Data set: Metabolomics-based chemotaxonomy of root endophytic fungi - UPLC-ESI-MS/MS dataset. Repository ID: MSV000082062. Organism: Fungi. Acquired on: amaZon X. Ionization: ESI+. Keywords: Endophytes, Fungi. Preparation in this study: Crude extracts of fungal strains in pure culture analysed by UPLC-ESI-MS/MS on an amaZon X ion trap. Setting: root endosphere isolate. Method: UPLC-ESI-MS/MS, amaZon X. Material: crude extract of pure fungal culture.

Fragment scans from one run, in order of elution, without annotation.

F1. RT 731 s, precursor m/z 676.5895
564.2407=17.3|563.2716=100.0|550.1952=11.2|549.2567=34.2|463.2225=24.9|449.2167=15.4|350.1393=38.9|337.1345=11.5|336.0941=82.1|218.0959=10.2

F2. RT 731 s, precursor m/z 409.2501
392.3210=25.3|391.2497=100.0|373.3090=18.5|363.1873=16.5|339.1572=24.0|299.0733=24.0|285.1392=18.1|267.1302=40.1|209.0923=16.3|163.0940=16.5

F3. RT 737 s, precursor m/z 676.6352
659.3658=34.2|657.2518=36.7|564.2559=24.0|563.2858=100.0|549.2550=52.0|481.1963=30.4|445.2937=21.9|350.1859=38.4|337.1989=26.8|336.1557=80.7

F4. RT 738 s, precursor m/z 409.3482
392.2403=28.6|391.2472=100.0|389.2428=23.2|339.1744=40.1|299.1646=45.8|285.1180=25.3|283.1073=42.9|281.1396=38.3|227.0760=33.3|213.1095=72.2

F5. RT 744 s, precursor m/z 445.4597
428.2766=25.9|427.2816=100.0|409.2690=28.5|385.2772=13.5|383.2315=15.1|381.3480=8.2|317.2250=13.4|303.1191=8.9|285.1393=12.7|257.1590=11.6

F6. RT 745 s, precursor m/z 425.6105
409.2674=44.5|408.2520=15.0|407.2577=100.0|392.2487=13.3|391.2451=11.9|389.2358=14.5|381.2489=19.4|363.3193=11.4|301.0504=12.0|186.9276=9.8

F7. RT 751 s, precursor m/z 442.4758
425.3190=4.3|424.5028=2.6|424.3735=13.5|301.3056=3.6|300.2734=29.6|283.2798=2.6|282.2376=14.8|187.1605=10.1|186.1707=100.0|174.0955=4.3

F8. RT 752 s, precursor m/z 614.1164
598.1774=8.0|597.2339=21.0|586.3225=6.6|585.3208=26.2|584.2835=100.0|500.3267=19.3|455.4368=6.9|454.4866=14.4|445.2997=7.5|288.0405=11.5

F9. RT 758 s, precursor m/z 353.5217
333.2258=32.2|319.3446=41.7|280.0242=39.8|257.2718=40.9|255.8033=100.0|250.2402=32.9|249.0804=64.8|194.0230=42.5|149.1134=83.3|111.0841=36.8

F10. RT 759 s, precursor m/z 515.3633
435.2087=10.1|411.4864=4.4|396.2626=10.5|395.2853=58.0|372.4282=4.8|351.2543=13.1|350.7278=31.1|350.2189=100.0|349.3621=4.3|231.0550=7.5

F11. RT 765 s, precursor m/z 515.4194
498.2794=13.0|497.3135=12.9|496.2947=17.9|436.3504=24.7|435.3396=70.6|403.2791=23.1|395.2997=100.0|350.2507=11.0|337.1731=13.1|317.1348=12.4

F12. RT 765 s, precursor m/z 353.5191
335.2318=100.0|335.0540=46.4|334.2836=70.2|334.0664=40.2|333.9662=87.2|264.0218=45.4|255.9906=41.1|224.1783=40.0|223.0843=41.7|149.0929=55.4

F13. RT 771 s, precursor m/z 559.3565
543.3575=5.2|542.2986=7.0|541.4042=28.1|540.3792=100.0|539.3660=65.8|479.3659=11.7|440.4215=4.4|439.3512=25.4|301.2303=5.6|273.1276=4.4

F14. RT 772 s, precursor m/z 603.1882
585.4331=5.4|584.4128=3.0|583.1954=3.5|572.1257=6.2|524.3154=5.9|523.3138=17.5|499.3674=3.1|485.3911=8.0|484.3022=29.7|483.3278=100.0

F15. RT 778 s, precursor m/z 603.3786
586.3846=19.6|585.3334=55.6|584.4545=30.1|583.4042=13.0|568.2737=20.4|557.2662=16.3|523.4009=31.6|484.3062=31.9|483.3224=100.0|296.1411=12.3

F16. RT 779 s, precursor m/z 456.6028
440.3339=25.5|439.3537=35.8|438.3029=35.2|437.2786=20.4|423.3091=18.4|315.1256=15.8|301.2204=35.6|300.2777=22.6|201.1689=30.9|200.1559=100.0

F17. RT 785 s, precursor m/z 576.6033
559.2688=24.9|558.2987=100.0|541.3813=6.8|540.3396=15.1|530.2805=7.1|529.3362=19.6|527.2908=6.5|526.3019=7.7|509.3127=5.9|278.1379=5.7

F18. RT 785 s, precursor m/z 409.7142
393.2539=36.5|391.2628=47.3|285.1476=52.6|284.1649=22.4|283.0333=15.4|268.1268=19.0|267.1071=100.0|265.1177=13.5|211.0809=14.2|186.0383=30.9

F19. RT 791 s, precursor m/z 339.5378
322.2631=16.8|321.2766=100.0|304.2585=9.1|303.2638=32.0|255.1234=6.4|241.1643=8.5|227.1393=7.6|213.1237=6.5|199.2207=6.2|185.1287=6.2

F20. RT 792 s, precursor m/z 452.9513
314.3448=1.6|313.3474=24.7|312.7811=1.0|312.3596=100.0|310.3778=10.7|185.2310=1.7

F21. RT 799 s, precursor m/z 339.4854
322.2655=43.2|321.2567=100.0|304.2438=21.0|303.2971=36.7|292.2384=20.1|255.2086=30.2|223.0379=19.0|181.0623=27.7|171.1257=18.6|163.1635=16.6

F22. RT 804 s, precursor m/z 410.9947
394.2123=14.3|393.3056=100.0|392.2666=33.7|391.2745=34.3|373.3194=13.9|285.1376=16.3|267.0934=26.0|245.0804=18.4|215.1150=12.3|172.9782=12.7

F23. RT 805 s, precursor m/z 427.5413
410.3993=33.6|410.0990=34.8|409.1955=100.0|408.1655=8.9|391.2643=6.6|381.3048=5.5|366.0727=6.9|314.1372=9.9|285.0797=5.2|267.0410=5.7

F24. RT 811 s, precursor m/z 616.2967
599.3030=59.9|598.3539=66.4|597.3704=84.8|596.2661=44.5|586.2543=100.0|571.3790=49.7|569.1539=42.7|498.1830=49.0|336.0654=80.1|207.9772=71.8

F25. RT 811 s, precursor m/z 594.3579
577.3025=32.6|576.3030=100.0|559.2915=14.7|558.2619=34.0|557.3028=6.7|529.3161=7.4|527.2705=7.7|511.3247=11.6|476.2165=10.3|296.1659=25.8

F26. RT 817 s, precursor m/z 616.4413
598.4329=55.5|597.3441=91.1|586.3477=25.0|579.3074=63.2|486.2838=22.6|414.1971=97.5|317.1104=40.5|299.2024=100.0|281.2510=29.7|263.2237=37.2

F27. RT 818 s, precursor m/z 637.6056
620.4136=15.1|619.3978=31.8|601.2816=20.0|590.3495=15.8|523.4602=11.9|478.2213=16.1|381.1202=17.2|340.2117=19.4|339.2188=100.0|321.1870=35.6

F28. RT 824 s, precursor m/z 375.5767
291.1363=10.9|277.1107=23.3|263.1686=10.1|252.1398=11.0|251.1327=75.0|250.1154=42.8|249.1417=100.0|223.0850=24.1|209.0835=15.9|157.0842=10.6

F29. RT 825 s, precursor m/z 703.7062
686.3829=32.5|685.4104=61.7|667.3676=31.1|631.3579=18.2|616.3345=52.0|615.3019=100.0|575.3208=26.1|573.3415=15.8|502.3737=30.4|463.1986=41.4

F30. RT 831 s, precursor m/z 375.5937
293.1705=13.3|277.1390=12.9|252.1248=12.9|251.1249=58.9|250.1531=38.2|249.1450=100.0|235.1130=12.7|223.1266=19.8|211.0869=12.8|209.0930=18.3

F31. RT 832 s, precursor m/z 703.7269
685.2945=20.0|667.3030=27.7|617.2961=21.6|615.3000=43.4|576.2827=25.5|575.3199=100.0|463.2903=21.8|447.2671=20.1|423.2430=21.6|407.2424=21.3

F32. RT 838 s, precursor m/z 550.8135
533.4871=3.4|532.5381=7.6|514.5338=1.1|301.3597=5.1|300.2314=18.0|296.2798=3.2|295.2790=17.6|294.2567=100.0|283.2451=1.6|282.2002=6.4

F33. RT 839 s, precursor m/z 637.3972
621.3458=81.4|620.3715=37.7|619.4296=88.0|618.3843=12.3|603.4741=14.8|601.3932=12.5|339.2104=39.7|338.1050=19.4|337.1757=100.0|321.1817=47.2

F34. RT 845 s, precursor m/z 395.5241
378.2644=22.8|377.2587=68.1|325.2462=14.1|312.1483=19.6|311.2181=100.0|307.1716=19.5|294.1641=14.6|293.1722=35.5|269.1490=32.5|251.1677=20.2

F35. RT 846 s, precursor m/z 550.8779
533.4269=20.0|532.3876=13.5|531.3391=10.7|469.2689=7.0|452.2023=6.5|300.2669=18.5|296.2415=7.5|295.2196=23.6|294.2648=100.0|282.1982=10.3

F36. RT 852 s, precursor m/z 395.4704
378.3029=27.7|377.2767=92.1|325.2335=20.3|312.1750=23.7|311.1752=100.0|307.2562=14.8|293.1904=45.0|283.2505=13.6|269.1662=32.1|251.1563=28.7

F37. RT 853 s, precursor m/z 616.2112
599.2939=17.3|598.3679=20.2|597.4128=38.8|596.3402=18.7|551.3682=10.7|337.1236=17.5|336.0729=100.0|335.2262=15.3|300.3242=14.8|263.0927=15.6

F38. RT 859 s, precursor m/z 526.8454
509.4594=1.6|508.5757=6.2|301.3156=3.7|300.2695=20.6|283.2081=4.8|282.2003=6.6|272.3354=1.4|271.2622=20.1|270.2654=100.0|265.2717=1.9

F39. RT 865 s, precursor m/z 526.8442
509.5397=4.3|508.4514=5.8|327.1530=2.7|301.2876=3.0|300.2053=18.3|283.2131=2.4|282.2894=8.1|272.3411=2.6|271.2487=12.4|270.2729=100.0

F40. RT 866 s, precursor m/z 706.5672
689.4542=27.1|688.3812=84.2|671.4045=52.0|670.4055=100.0|657.4229=21.0|656.4345=30.0|624.3386=49.1|623.3710=78.3|524.2565=23.5|523.2690=72.2

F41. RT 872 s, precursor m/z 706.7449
689.3624=43.0|688.3575=100.0|671.3717=50.6|670.3883=93.3|656.3548=32.6|624.3462=71.0|623.3585=80.9|523.2761=56.7|519.3326=48.7|504.3569=34.3

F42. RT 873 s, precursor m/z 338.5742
322.3184=15.0|322.0921=6.8|321.2786=100.0|304.3196=17.7|303.2946=99.9|240.1807=7.2|226.1883=9.8|177.1330=9.7|149.1411=12.8|135.0568=9.3

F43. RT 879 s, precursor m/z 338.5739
322.2959=24.0|321.2710=89.8|304.2488=22.6|303.2633=100.0|219.1425=9.1|212.1679=6.9|191.2178=7.4|177.1362=11.5|149.1028=7.5|135.1379=12.3

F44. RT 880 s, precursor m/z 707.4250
689.4197=11.5|688.4353=9.2|671.3450=10.3|670.4398=11.7|663.4232=8.7|578.3079=26.1|577.3318=100.0|560.2977=11.8|559.3332=28.0|447.1672=9.4

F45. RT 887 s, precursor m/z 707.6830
688.3462=18.4|687.4575=20.7|671.3728=17.4|670.2979=20.3|663.3328=25.5|623.4160=16.9|607.3288=15.2|578.3439=40.2|577.3098=100.0|559.2929=24.5

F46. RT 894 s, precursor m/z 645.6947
643.5773=66.1|627.2776=93.2|626.2756=89.7|609.4429=49.3|605.4152=54.2|601.3340=55.5|580.3581=68.4|523.2679=70.9|515.3045=100.0|333.1013=47.2

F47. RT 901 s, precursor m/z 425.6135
407.3640=48.1|406.3523=99.8|396.2722=62.1|389.2832=50.3|361.1783=100.0|352.1154=55.4|351.2099=67.8|338.2312=53.5|231.1785=49.0|143.0822=85.4

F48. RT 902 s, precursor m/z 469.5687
451.4099=62.1|450.4028=87.1|427.1546=87.5|426.3656=91.9|414.3343=67.2|411.3655=93.6|340.9914=100.0|336.0845=86.4|300.8309=61.6|272.0843=93.6

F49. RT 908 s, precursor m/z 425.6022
408.2979=87.9|407.2571=100.0|406.2339=44.8|392.1665=31.0|367.2378=32.5|365.1545=43.5|301.1071=58.5|283.0966=30.1|247.0842=30.4|184.0949=33.0

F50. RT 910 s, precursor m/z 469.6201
467.2695=47.5|453.2960=44.6|451.3607=100.0|406.2003=43.3|385.2672=43.9|341.1323=61.4|339.1317=90.3|337.1202=61.6|327.1716=59.4|283.1171=42.6

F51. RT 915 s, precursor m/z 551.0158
535.3386=4.9|534.3450=12.8|533.4896=3.9|532.4575=6.1|507.2665=3.8|479.1526=3.8|393.1956=6.2|299.3524=19.1|299.0418=3.7|298.3160=100.0

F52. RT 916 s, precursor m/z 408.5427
390.2488=26.4|380.2658=36.6|367.3577=28.5|366.2913=100.0|364.2504=27.1|351.2711=26.4|350.2684=97.5|268.1486=19.3|240.1374=13.7|226.1185=30.7

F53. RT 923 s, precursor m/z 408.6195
391.3585=49.4|390.3416=90.7|380.2512=37.2|367.2179=24.1|366.2715=100.0|364.2663=27.6|351.1805=20.6|350.2356=83.8|268.1248=25.7|226.1848=35.7

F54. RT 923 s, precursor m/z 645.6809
628.3475=42.0|627.3990=62.9|558.3708=21.9|557.3381=57.7|533.3300=41.8|517.3411=35.4|516.3505=100.0|515.3247=30.8|391.2406=25.3|335.2096=21.3

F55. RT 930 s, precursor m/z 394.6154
324.2597=5.7|323.2155=31.7|322.2587=30.4|308.2347=3.7|282.1788=6.9|252.3017=1.7|252.0902=1.8|135.1050=8.2|134.0921=100.0|114.9940=1.5

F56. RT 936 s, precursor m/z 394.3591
335.2466=13.8|323.2303=8.5|322.2367=6.6|309.1864=6.9|269.1429=39.4|268.1476=100.0|267.1656=22.3|251.1736=7.2|199.0877=8.1|134.1072=14.5

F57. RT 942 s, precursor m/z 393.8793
336.2449=10.7|335.2303=14.1|323.2365=18.9|322.1947=11.7|269.1609=35.6|268.1448=100.0|267.1374=20.4|251.1444=9.4|211.1229=7.5|134.1059=42.0

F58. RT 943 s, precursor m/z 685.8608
666.2426=62.8|643.9610=81.3|642.2092=64.2|640.7121=94.5|559.2825=94.5|526.2094=57.2|515.2499=100.0|405.1790=98.9|371.0530=79.4|349.2361=58.2

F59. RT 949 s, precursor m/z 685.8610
683.3954=30.5|669.4537=22.1|668.3538=21.1|641.4321=12.1|600.3562=17.1|515.3560=70.2|513.3127=14.7|489.3209=100.0|431.1897=35.0|429.1140=18.8

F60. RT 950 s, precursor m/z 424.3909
422.2895=3.3|407.1438=3.7|406.3336=3.8|377.2835=10.3|353.2379=5.5|352.2121=29.8|313.1816=25.2|312.1996=100.0|200.0971=3.6|195.1192=4.4
